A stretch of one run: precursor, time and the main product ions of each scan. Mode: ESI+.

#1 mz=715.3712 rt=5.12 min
# mass/charge  norm. int.
129.1027  0.040
155.0795  0.057
344.0785  0.034
529.7733  0.032
589.2395  0.044
609.9251  0.044
657.3507  0.056
713.2775  0.035
715.3723  1.000

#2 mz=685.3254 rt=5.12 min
# mass/charge  norm. int.
129.1011  0.047
167.0744  0.051
393.1504  0.049
394.1748  0.051
423.2176  0.048
477.2235  0.056
498.6642  0.063
509.1230  0.051
521.2530  0.051
564.2472  0.059
588.3164  0.047
627.3239  0.412
628.3317  0.084
685.3270  1.000

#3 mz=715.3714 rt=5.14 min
# mass/charge  norm. int.
183.0010  0.038
293.1080  0.039
347.0797  0.038
348.1645  0.034
386.1124  0.039
465.2398  0.034
528.1561  0.065
618.8061  0.038
657.3105  0.049
657.3837  0.044
658.3609  0.034
711.3925  0.036
712.3973  0.045
715.3752  1.000

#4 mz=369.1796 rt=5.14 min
# mass/charge  norm. int.
130.0584  0.041
153.0903  0.062
195.1292  0.035
303.0587  0.037
316.9473  0.037
340.9971  0.054
347.0650  0.057
350.0080  0.063
366.6738  0.072
369.1801  1.000

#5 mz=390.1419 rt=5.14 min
# mass/charge  norm. int.
110.9761  0.160
141.0177  0.248
151.0770  0.147
192.1062  0.141
196.0138  0.211
199.0211  1.000
214.0653  0.261
275.0646  0.414
284.0704  0.457
285.0746  0.135
293.0785  0.356
303.0603  0.147
303.0900  0.138
321.1004  0.210

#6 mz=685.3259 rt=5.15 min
# mass/charge  norm. int.
120.0820  0.086
169.0964  0.054
195.1233  0.088
286.1834  0.060
399.0953  0.056
442.0939  0.062
561.2354  0.054
588.3026  0.068
609.2452  0.057
613.1740  0.099
627.3276  0.125
685.3235  1.000

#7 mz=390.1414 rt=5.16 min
# mass/charge  norm. int.
98.9736  0.188
110.9756  0.163
141.0166  0.152
151.0729  0.183
170.9964  0.226
177.9995  0.164
179.1119  0.160
187.0085  0.167
193.1150  0.192
196.0154  0.239
199.0205  1.000
275.0696  0.387
284.0688  0.731
293.0755  0.598

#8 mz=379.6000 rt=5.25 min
# mass/charge  norm. int.
114.0395  0.093
115.0498  0.105
122.0283  0.171
132.0454  0.109
143.0822  1.000
144.0882  0.142
151.9827  0.142
160.0428  0.809
161.0700  0.101
241.0309  0.297
333.0909  0.241
336.0696  0.086
338.0779  0.152
376.0908  0.091

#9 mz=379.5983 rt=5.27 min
# mass/charge  norm. int.
114.0387  0.269
115.0492  0.091
132.0461  0.187
143.0812  1.000
144.0849  0.164
146.0635  0.095
151.9820  0.226
160.0411  0.751
161.0524  0.104
162.0393  0.089
213.0657  0.091
241.0325  0.519
333.0895  0.259
338.0834  0.182

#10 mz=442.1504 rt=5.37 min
# mass/charge  norm. int.
248.1122  1.000
249.1137  0.129
250.1135  0.091
263.0674  0.048
266.1227  0.499
267.1281  0.095
268.1118  0.068
355.8634  0.063
361.8548  0.049
409.1409  0.055
442.1550  0.350

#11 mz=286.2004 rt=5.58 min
# mass/charge  norm. int.
114.0398  0.072
132.0804  0.077
181.0298  0.095
199.0358  0.092
224.1098  0.053
227.1224  0.137
232.9996  0.072
242.0264  0.074
242.0552  0.103
251.0407  0.051
256.0700  0.051
265.0339  0.052
269.9212  0.095
286.2011  1.000

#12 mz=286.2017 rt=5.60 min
# mass/charge  norm. int.
153.0389  0.058
199.0357  0.157
216.9472  0.081
218.0769  0.056
222.9022  0.063
223.0743  0.052
226.9329  0.121
227.1219  0.175
233.8975  0.065
269.9248  0.109
270.9164  0.075
286.2011  1.000

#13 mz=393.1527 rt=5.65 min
# mass/charge  norm. int.
107.0515  0.050
149.0264  0.061
149.0912  0.057
160.0488  0.043
181.0113  0.042
184.0407  0.055
198.0131  0.060
199.0199  0.164
214.1137  0.049
217.1204  1.000
218.1222  0.173
233.0758  0.041
336.8720  0.038
393.1532  0.876

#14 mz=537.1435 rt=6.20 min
# mass/charge  norm. int.
143.0792  0.121
160.0437  0.121
162.0530  0.131
165.0611  0.420
171.0598  0.156
174.0510  0.088
182.0235  0.332
199.0390  0.085
239.0399  0.092
270.0796  0.112
358.0789  0.095
398.0767  1.000
399.0588  0.088
466.1243  0.095

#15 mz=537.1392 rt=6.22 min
# mass/charge  norm. int.
143.0781  0.196
160.0411  0.136
162.0546  0.120
165.0632  0.359
171.0569  0.309
174.0558  0.116
182.0251  0.352
239.0369  0.196
270.0834  0.147
350.0982  0.151
358.0781  0.136
398.0742  1.000
399.0810  0.185
466.1047  0.087

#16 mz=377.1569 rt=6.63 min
# mass/charge  norm. int.
163.1128  0.046
181.0087  0.123
196.0140  0.044
199.0221  1.000
200.0260  0.078
201.1202  0.081
263.0913  0.061
277.0733  0.080
297.8719  0.043
327.8779  0.084
328.3912  0.074
354.8912  0.057
357.8742  0.045
377.1560  0.909

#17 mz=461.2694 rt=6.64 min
# mass/charge  norm. int.
189.9986  0.080
220.9758  0.090
276.0739  0.082
285.0697  0.055
285.1020  0.080
360.9068  0.053
389.2514  0.473
390.2481  0.183
390.9000  0.054
391.2326  0.063
402.1143  0.117
402.1360  0.136
403.1288  0.054
461.2719  1.000

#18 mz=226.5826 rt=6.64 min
# mass/charge  norm. int.
98.9769  0.235
110.9736  0.275
126.9745  0.133
156.9810  0.113
163.1123  0.239
174.9891  0.123
175.0697  0.125
177.1263  0.169
179.9925  0.134
197.0639  0.346
201.1245  0.114
206.0649  0.304
207.9913  0.114
215.0745  1.000

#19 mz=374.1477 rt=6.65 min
# mass/charge  norm. int.
98.9775  0.127
110.9753  0.134
115.0409  0.105
141.0175  0.166
178.0012  0.109
187.0059  0.157
196.0128  0.263
197.0626  0.096
199.0206  1.000
214.9882  0.102
215.0737  0.141
267.0681  0.284
276.0750  0.526
285.0811  0.258

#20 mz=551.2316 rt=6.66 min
# mass/charge  norm. int.
141.0190  0.106
197.0619  0.065
206.0699  0.168
215.0766  0.178
264.0743  0.123
267.0684  0.125
276.0746  0.410
284.0257  0.087
285.0807  1.000
294.0859  0.181
365.1392  0.070
374.1476  0.416
374.6518  0.216
393.1211  0.073

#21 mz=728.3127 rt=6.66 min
# mass/charge  norm. int.
187.0065  0.068
196.0118  0.083
199.0204  0.211
267.0666  0.150
276.0753  0.328
285.0814  0.413
294.0830  0.067
373.0967  0.217
374.1492  1.000
375.1477  0.105
377.1573  0.869
378.1595  0.103
462.1635  0.201
462.6651  0.075

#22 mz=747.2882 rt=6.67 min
# mass/charge  norm. int.
186.9903  0.319
214.9872  0.317
232.9979  0.378
313.0644  0.237
330.9959  0.308
393.1241  0.705
402.1292  0.668
411.1309  0.254
481.1348  0.428
551.1385  0.473
569.1528  1.000
570.1522  0.372
570.1947  0.547
570.7086  0.416

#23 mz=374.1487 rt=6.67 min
# mass/charge  norm. int.
98.9765  0.226
110.9749  0.252
115.0399  0.192
141.0190  0.221
152.9837  0.154
187.0084  0.141
196.0118  0.177
199.0210  1.000
206.0674  0.141
215.0737  0.218
267.0685  0.247
276.0743  0.635
285.0805  0.323
305.1085  0.136

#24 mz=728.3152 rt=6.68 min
# mass/charge  norm. int.
196.0102  0.074
199.0217  0.282
215.0724  0.072
267.0699  0.123
276.0759  0.352
285.0813  0.445
373.0973  0.218
374.1492  1.000
374.6505  0.383
375.1522  0.127
377.1571  0.675
378.1593  0.100
462.1628  0.171
462.6662  0.123

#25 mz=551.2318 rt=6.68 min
# mass/charge  norm. int.
141.0196  0.093
170.9982  0.071
206.0702  0.117
215.0765  0.098
264.0746  0.084
267.0706  0.089
276.0755  0.344
284.0268  0.052
285.0822  1.000
286.0804  0.053
294.0859  0.112
305.1057  0.066
374.1502  0.395
374.6501  0.140

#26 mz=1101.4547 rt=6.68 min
# mass/charge  norm. int.
275.0057  0.139
330.9932  0.275
391.0222  0.296
393.1223  0.384
402.1273  0.431
481.1425  0.153
509.1384  0.147
551.1417  0.209
569.1520  0.458
570.1662  0.235
747.2921  1.000
747.7944  0.253
748.2837  0.346
1101.4413  0.180

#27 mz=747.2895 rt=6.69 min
# mass/charge  norm. int.
214.9851  0.510
232.9973  0.317
275.0107  0.333
304.0510  0.217
330.9990  0.236
391.0147  0.226
393.1253  0.821
402.1273  0.882
481.1433  0.377
551.1459  0.470
569.1547  1.000
570.1847  0.533
570.7076  0.353
747.2898  0.357

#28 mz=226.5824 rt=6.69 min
# mass/charge  norm. int.
107.0456  0.077
110.9737  0.092
121.0690  0.061
135.0787  0.116
147.0809  0.072
161.1023  0.087
174.0648  0.062
175.0665  0.079
177.1311  0.096
192.0690  0.061
197.0649  0.192
203.0410  0.139
206.0656  0.204
215.0737  1.000

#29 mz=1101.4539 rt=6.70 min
# mass/charge  norm. int.
331.0008  0.408
373.0085  0.229
391.0219  0.471
392.0505  0.188
393.1186  0.676
402.1284  0.549
479.1168  0.172
509.1348  0.299
551.1484  0.416
569.1565  0.769
570.1543  0.229
747.2887  1.000
748.2961  0.605
1101.4464  0.306

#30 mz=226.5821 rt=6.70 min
# mass/charge  norm. int.
98.9766  0.101
105.0685  0.076
107.0516  0.084
110.9769  0.224
135.0778  0.147
159.0054  0.074
159.0798  0.075
161.0706  0.075
163.1141  0.107
166.9538  0.077
185.0927  0.094
197.0602  0.137
206.0677  0.367
215.0756  1.000

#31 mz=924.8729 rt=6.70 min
# mass/charge  norm. int.
393.1170  0.137
394.0924  0.032
399.1346  0.037
400.1265  0.032
402.1268  0.177
481.1376  0.035
570.2082  0.088
570.7199  0.072
571.2156  0.031
747.2910  0.073
747.7743  0.046
748.2928  0.049
922.0123  1.000
923.0145  0.411

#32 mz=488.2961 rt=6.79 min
# mass/charge  norm. int.
350.8788  0.092
368.8581  0.078
392.8203  0.080
410.8131  0.095
410.8543  0.115
413.2591  0.108
428.8291  0.219
428.8539  0.171
430.8420  0.077
446.8577  0.152
447.8720  0.076
448.8318  0.117
464.8790  0.181
488.2934  1.000

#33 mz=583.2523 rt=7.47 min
# mass/charge  norm. int.
225.1466  0.075
269.1266  0.117
271.1016  0.106
279.1233  0.073
281.1070  0.072
297.1243  0.836
298.1185  0.101
299.1276  0.101
341.1293  0.075
452.1927  0.071
465.8723  0.091
523.2217  0.084
565.2316  0.074
583.2560  1.000

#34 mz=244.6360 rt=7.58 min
# mass/charge  norm. int.
159.0678  1.000
160.0734  0.163
172.0712  0.227
173.0854  0.173
177.0401  0.151
184.0793  0.279
185.0822  0.239
185.9073  0.147
186.0918  0.121
194.9013  0.269
195.9400  0.168
230.9304  0.149
240.9439  0.153
242.1542  0.219

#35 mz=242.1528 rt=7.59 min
# mass/charge  norm. int.
130.0603  0.103
146.0656  0.063
158.0644  0.098
159.0684  1.000
160.0746  0.136
168.0889  0.097
172.0735  0.375
173.0772  0.096
177.0372  0.062
184.0774  0.357
185.0782  0.100
212.9040  0.074
239.9413  0.094
242.1563  0.656

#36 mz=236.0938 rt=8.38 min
# mass/charge  norm. int.
107.0809  0.161
155.9180  0.167
164.9213  0.205
169.0550  0.215
178.0348  0.228
179.0325  0.177
179.9909  0.169
192.0466  0.258
193.0551  0.672
194.0546  0.359
206.0638  1.000
207.0662  0.272
220.0794  0.394
221.0859  0.279

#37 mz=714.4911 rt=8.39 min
# mass/charge  norm. int.
109.1014  0.053
252.2617  0.078
253.2811  0.057
264.2681  0.054
265.2511  0.049
282.2778  1.000
283.2830  0.277
300.2868  0.561
301.2717  0.048
301.2939  0.086
415.1975  0.048
437.1694  0.068
543.1859  0.062
714.4949  0.132

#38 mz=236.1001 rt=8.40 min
# mass/charge  norm. int.
152.0152  0.224
169.0568  0.244
178.0288  0.217
182.9362  0.251
192.0482  0.349
193.0547  0.650
194.0591  0.235
198.9274  0.349
200.9497  0.229
206.0616  1.000
207.0655  0.318
208.0628  0.213
220.0827  0.220
221.0652  0.338

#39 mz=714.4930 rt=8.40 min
# mass/charge  norm. int.
119.0893  0.040
211.2061  0.039
252.2653  0.092
264.2557  0.058
265.2596  0.044
282.2756  1.000
283.2798  0.176
300.2905  0.591
301.2917  0.099
302.2724  0.042
415.2134  0.042
437.1938  0.071
438.2120  0.051
714.4866  0.093

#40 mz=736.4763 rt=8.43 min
# mass/charge  norm. int.
184.0715  0.122
185.0802  0.059
437.1908  1.000
438.1943  0.207
439.1575  0.044
439.2002  0.087
734.4946  0.046
734.5728  0.067

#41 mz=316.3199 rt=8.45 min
# mass/charge  norm. int.
106.0888  0.221
162.9294  0.070
180.9301  0.052
194.9003  0.054
221.9381  0.075
231.8847  0.048
249.9042  0.048
258.8909  0.052
260.9274  0.047
267.9221  0.055
269.9230  0.050
300.8877  0.050
316.3211  1.000

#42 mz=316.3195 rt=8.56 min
# mass/charge  norm. int.
102.0895  0.031
134.9446  0.034
212.9182  0.037
231.8877  0.036
254.2880  0.051
259.9001  0.061
267.1433  0.062
276.1349  0.059
277.9131  0.032
281.9112  0.043
296.3012  0.042
298.3000  0.112
316.3187  1.000

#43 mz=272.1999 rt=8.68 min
# mass/charge  norm. int.
118.9202  0.016
136.9315  0.016
159.0680  0.298
160.0733  0.050
172.0760  0.105
173.0778  0.050
184.0757  0.134
185.0799  0.057
186.0843  0.025
187.0822  0.021
200.1057  0.016
214.9084  0.017
270.1861  0.274
272.1992  1.000

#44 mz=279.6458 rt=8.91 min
# mass/charge  norm. int.
104.1069  0.798
112.9907  0.660
118.9217  0.475
124.9995  0.493
136.9314  0.785
158.0429  0.291
162.9458  0.576
180.9511  0.468
184.0735  0.871
210.9574  0.278
240.0324  0.314
240.1020  1.000
250.1041  0.410
271.1406  0.270

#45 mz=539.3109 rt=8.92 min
# mass/charge  norm. int.
104.1062  0.933
184.0730  0.264
337.2726  0.471
410.8301  0.286
431.1853  0.399
433.9412  0.269
446.8544  0.272
449.1880  0.272
464.8961  0.272
483.2386  1.000
498.4890  0.618
498.9703  0.363
499.0085  0.315
519.0046  0.493

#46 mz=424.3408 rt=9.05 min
# mass/charge  norm. int.
144.1013  0.029
147.1193  0.035
149.1276  0.025
162.1127  0.023
162.9360  0.023
295.1992  0.036
311.2008  0.024
319.1982  0.044
329.0326  0.031
336.1037  0.024
338.8929  0.027
343.2144  0.036
351.3507  0.023
424.3416  1.000

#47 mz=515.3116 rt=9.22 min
# mass/charge  norm. int.
104.1073  0.642
146.9829  0.213
162.9495  0.074
184.0710  0.095
240.1105  0.057
313.2728  0.284
415.2007  0.084
419.1883  0.057
419.2147  0.057
449.1990  0.072
459.2451  0.767
460.2500  0.069
478.3176  0.127
515.3105  1.000

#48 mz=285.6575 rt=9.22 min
# mass/charge  norm. int.
104.1080  0.539
112.9934  0.746
118.9192  0.293
136.9330  0.385
149.0341  0.427
162.9481  0.911
180.9513  0.525
184.0697  1.000
192.9619  0.288
215.8844  0.391
240.0948  0.268
267.7095  0.262
268.1527  0.606
277.1580  0.757

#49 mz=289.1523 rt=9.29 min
# mass/charge  norm. int.
104.1061  0.887
112.9924  0.317
118.9226  0.308
136.9304  0.627
149.0358  0.389
162.9452  0.867
180.9550  0.464
184.0746  1.000
198.9723  0.301
233.0949  0.428
240.0973  0.583
259.1452  0.389
268.1458  0.749
277.1509  0.733

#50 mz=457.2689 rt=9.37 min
# mass/charge  norm. int.
136.9324  0.302
154.9419  0.172
176.9921  0.381
192.9577  0.310
210.9728  0.260
216.8954  0.238
228.9723  0.277
234.9041  0.189
266.2836  0.168
284.2879  0.213
337.2718  0.162
399.2281  0.220
417.2355  1.000
457.2666  0.260

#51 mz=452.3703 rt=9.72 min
# mass/charge  norm. int.
109.1013  0.056
144.1079  0.090
280.2885  0.062
313.2048  0.120
374.8584  0.052
378.2508  0.055
387.1521  0.053
428.8438  0.081
452.3718  1.000

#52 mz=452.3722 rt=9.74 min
# mass/charge  norm. int.
280.2887  0.054
295.1938  0.074
303.2091  0.053
313.2015  0.090
359.1994  0.052
376.8149  0.090
392.8143  0.078
405.1358  0.057
452.3707  1.000

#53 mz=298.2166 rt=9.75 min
# mass/charge  norm. int.
159.0657  0.422
168.0854  0.169
172.0778  0.209
173.0928  0.146
184.0769  0.161
185.0770  0.342
186.0868  0.147
194.9101  0.155
212.9279  0.182
214.9190  0.198
232.9376  0.136
276.9501  0.110
277.0508  0.152
298.2125  1.000

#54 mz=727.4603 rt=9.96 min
# mass/charge  norm. int.
146.9763  0.063
184.0708  0.137
264.2567  0.055
265.2696  0.049
338.2772  0.049
364.2446  0.081
542.4921  0.240
543.4703  0.076
544.4896  0.056
663.6871  0.059
666.4622  0.093
667.4853  0.054
725.5449  0.290
727.4636  1.000

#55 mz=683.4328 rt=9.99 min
# mass/charge  norm. int.
680.9313  0.045
683.4294  1.000

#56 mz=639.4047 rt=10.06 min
# mass/charge  norm. int.
184.0704  0.041
271.1583  0.035
464.8282  0.045
553.2533  0.024
553.2997  0.050
574.1841  0.023
639.4065  1.000

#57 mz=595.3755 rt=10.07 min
# mass/charge  norm. int.
347.1752  0.041
509.2238  0.045
509.2540  0.075
595.3826  1.000

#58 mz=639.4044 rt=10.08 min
# mass/charge  norm. int.
184.0732  0.050
459.2008  0.050
477.2225  0.035
637.2756  0.034
639.4036  1.000

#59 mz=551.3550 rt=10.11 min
# mass/charge  norm. int.
186.0798  0.045
192.9547  0.045
199.0836  0.057
465.2015  0.053
465.2583  0.107
507.2781  0.039
519.0203  0.038
549.2566  0.074
551.3532  1.000

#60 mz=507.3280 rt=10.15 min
# mass/charge  norm. int.
111.0389  0.053
139.0627  0.033
142.0541  0.052
155.0530  0.051
162.9512  0.041
259.1200  0.037
371.2586  0.067
421.2009  0.084
504.3898  0.049
505.3631  0.047
507.3283  1.000

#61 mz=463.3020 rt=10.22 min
# mass/charge  norm. int.
156.0777  0.045
186.0823  0.056
210.9081  0.048
215.0764  0.051
299.9847  0.058
337.1643  0.089
371.2757  0.050
377.1882  0.051
401.1378  0.055
401.1706  0.045
419.1670  0.089
437.1908  0.046
442.1724  0.065
463.3018  1.000

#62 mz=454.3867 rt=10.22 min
# mass/charge  norm. int.
144.1023  0.093
280.1199  0.048
319.1749  0.067
332.8611  0.057
368.6554  0.044
395.3068  0.082
413.7264  0.044
454.3889  1.000

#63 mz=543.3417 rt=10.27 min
# mass/charge  norm. int.
104.1035  0.318
146.9818  0.111
184.0712  0.139
185.0653  0.095
290.9388  0.089
341.2997  0.271
477.2260  0.095
480.4615  0.089
487.2729  1.000
488.2862  0.125
498.4474  0.090
507.5083  0.176
524.3836  0.185
543.3405  0.227

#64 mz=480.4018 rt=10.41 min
# mass/charge  norm. int.
144.1026  0.042
351.9686  0.041
371.2641  0.109
477.7589  0.068
477.9517  0.060
480.4037  1.000

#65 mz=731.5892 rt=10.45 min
# mass/charge  norm. int.
183.9716  0.048
184.0731  1.000
185.0777  0.065
337.2700  0.056
728.5054  0.071
728.5669  0.044
729.5312  0.057
729.5760  0.045

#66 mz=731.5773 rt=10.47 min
# mass/charge  norm. int.
124.9980  0.186
184.0722  1.000
185.0813  0.119
337.2468  0.085
728.4148  0.055
728.5233  0.072
729.5555  0.066

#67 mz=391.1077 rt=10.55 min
# mass/charge  norm. int.
162.9479  0.228
166.0570  0.092
180.9543  0.114
198.9689  0.115
264.2609  0.134
321.2029  0.111
371.2651  1.000
371.7662  0.410
372.2708  0.148
380.2713  0.271
380.7683  0.101
381.2595  0.168
382.2887  0.097
391.1031  0.175

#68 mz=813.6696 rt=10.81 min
# mass/charge  norm. int.
146.9832  0.119
184.0726  1.000
185.0798  0.183
208.0003  0.079
627.5396  0.081
629.5048  0.063
809.5295  0.070
810.5729  0.145
810.6093  0.216
811.6084  0.122
813.6607  0.202

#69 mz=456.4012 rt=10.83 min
# mass/charge  norm. int.
184.0822  0.061
322.8722  0.054
341.1999  0.056
371.2607  0.068
372.2576  0.087
397.3252  0.060
456.4022  1.000

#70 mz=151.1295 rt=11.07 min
# mass/charge  norm. int.
107.0838  0.067
120.0813  0.275
134.0945  0.267
134.9353  0.065
135.1034  1.000
136.1091  0.087
151.1302  0.196

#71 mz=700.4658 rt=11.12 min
# mass/charge  norm. int.
184.0730  1.000
185.0667  0.063
337.2826  0.043
700.4700  0.084

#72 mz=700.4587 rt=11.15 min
# mass/charge  norm. int.
124.9996  0.033
184.0726  1.000
185.0770  0.060

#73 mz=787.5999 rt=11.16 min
# mass/charge  norm. int.
125.0012  0.054
184.0743  1.000
185.0771  0.095
783.5647  0.038
784.5739  0.057
785.5817  0.032
787.5988  0.117

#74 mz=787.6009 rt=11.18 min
# mass/charge  norm. int.
125.0000  0.023
146.9852  0.031
184.0726  1.000
185.0770  0.081
783.5752  0.065
784.5762  0.094
785.5903  0.046
787.5989  0.140

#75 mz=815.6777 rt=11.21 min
# mass/charge  norm. int.
125.0028  0.068
146.9762  0.077
184.0729  1.000
185.0778  0.084
811.6136  0.053
811.7037  0.040
812.5795  0.065
813.4605  0.037
813.6178  0.123
813.6860  0.202
815.6778  0.069

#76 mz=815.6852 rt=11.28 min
# mass/charge  norm. int.
146.9809  0.070
184.0739  1.000
185.0773  0.194
627.4825  0.046
804.5186  0.048
811.5989  0.094
812.5624  0.167
812.6251  0.093
813.4556  0.044
813.5402  0.056
813.6766  0.322
815.6948  0.101

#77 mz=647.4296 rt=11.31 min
# mass/charge  norm. int.
175.1350  0.041
327.2211  0.034
343.1943  1.000
344.1947  0.178
345.1654  0.044
345.2021  0.102
349.2141  0.037
361.2043  0.295
362.2090  0.061
645.3975  0.058

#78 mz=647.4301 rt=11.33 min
# mass/charge  norm. int.
184.0762  0.027
327.2149  0.030
328.2104  0.036
343.1929  1.000
344.1982  0.302
345.2011  0.075
361.2051  0.249
362.1951  0.091
365.2032  0.025
647.4242  0.024

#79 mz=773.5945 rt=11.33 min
# mass/charge  norm. int.
98.9871  0.034
125.0022  0.089
184.0722  1.000
185.0759  0.100
186.0843  0.046
195.0117  0.039
361.2549  0.034
628.5422  0.042
629.4905  0.043
629.5286  0.035
769.5630  0.099
770.5682  0.117
771.5641  0.102
771.6029  0.050

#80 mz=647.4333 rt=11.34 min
# mass/charge  norm. int.
327.2190  0.042
328.2225  0.040
343.1940  1.000
344.2016  0.261
345.1881  0.039
361.2057  0.184
362.2123  0.070
363.2104  0.040

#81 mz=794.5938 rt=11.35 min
# mass/charge  norm. int.
124.9955  0.052
146.9769  0.074
166.0683  0.047
184.0734  1.000
185.0751  0.070
186.0765  0.053
611.4961  0.055
782.5403  0.059
782.5917  0.045
790.5510  0.091
791.5420  0.111
792.5330  0.057
792.5824  0.081
794.5998  0.310

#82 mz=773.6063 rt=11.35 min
# mass/charge  norm. int.
98.0911  0.032
104.1103  0.032
125.0004  0.084
184.0725  1.000
185.0756  0.060
186.0827  0.035
392.2883  0.064
628.5231  0.034
769.4883  0.039
769.5629  0.038
769.5867  0.053
770.5891  0.110
771.4601  0.035
771.5663  0.079

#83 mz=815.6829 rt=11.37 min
# mass/charge  norm. int.
146.9833  0.105
184.0736  1.000
185.0760  0.142
264.2661  0.041
627.5580  0.031
804.5406  0.032
811.5699  0.034
812.5601  0.088
812.6086  0.101
812.7034  0.031
813.6334  0.166
813.6500  0.209
813.6870  0.254

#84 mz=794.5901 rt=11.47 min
# mass/charge  norm. int.
125.0018  0.075
146.9809  0.148
184.0727  1.000
185.0742  0.160
511.8653  0.066
606.5576  0.068
655.5726  0.088
782.5174  0.088
782.5746  0.151
783.5621  0.065
790.4985  0.083
790.5445  0.116
792.5751  0.184
794.5902  0.303

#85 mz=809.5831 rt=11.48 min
# mass/charge  norm. int.
95.0877  0.035
125.0024  0.042
146.9824  0.294
184.0743  1.000
185.0747  0.065
603.4810  0.035
605.5450  0.052
624.5046  0.034
625.4998  0.053
626.5182  0.076
805.5538  0.147
806.5540  0.200
807.5629  0.073
809.5887  0.245

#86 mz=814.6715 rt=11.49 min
# mass/charge  norm. int.
98.9875  0.028
104.1084  0.027
125.0030  0.042
146.9788  0.070
184.0724  1.000
185.0752  0.084
186.0764  0.026
628.5522  0.041
753.5256  0.034
808.5696  0.033
810.5964  0.091
811.6069  0.143
812.6104  0.105
814.6822  0.078

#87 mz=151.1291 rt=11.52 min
# mass/charge  norm. int.
120.0729  0.090
120.0863  0.212
121.0923  0.098
134.0959  0.327
135.1033  1.000
136.1096  0.193
151.1259  0.296

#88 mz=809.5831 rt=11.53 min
# mass/charge  norm. int.
124.9957  0.041
146.9818  0.188
184.0729  1.000
185.0752  0.054
267.2658  0.063
603.5281  0.043
623.4810  0.045
625.5163  0.051
627.5530  0.037
804.5486  0.075
805.5469  0.118
806.5429  0.137
807.5411  0.051
809.5882  0.222

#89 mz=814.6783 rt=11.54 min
# mass/charge  norm. int.
124.9968  0.099
146.9812  0.068
184.0734  1.000
185.0757  0.096
186.0782  0.042
629.5596  0.035
810.5079  0.045
810.5974  0.078
811.5997  0.107
811.7245  0.037
812.5673  0.130
812.6490  0.072

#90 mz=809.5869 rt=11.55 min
# mass/charge  norm. int.
125.0031  0.056
146.9813  0.335
184.0728  1.000
185.0674  0.060
185.0770  0.086
622.4971  0.056
625.4619  0.051
625.5104  0.067
627.5303  0.054
804.5595  0.055
805.5564  0.110
806.5376  0.102
807.5618  0.063
809.5789  0.210

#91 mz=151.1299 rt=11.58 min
# mass/charge  norm. int.
120.0816  0.306
121.0844  0.120
122.0870  0.071
134.0966  0.431
135.1033  1.000
136.1001  0.106
151.1276  0.471

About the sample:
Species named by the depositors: Mus musculus
MS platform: maXis 4G
Run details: material: lung tissue; clinical group: diseased lung
Project: Subset of metabolome from diseased human lung for protocol example
MassIVE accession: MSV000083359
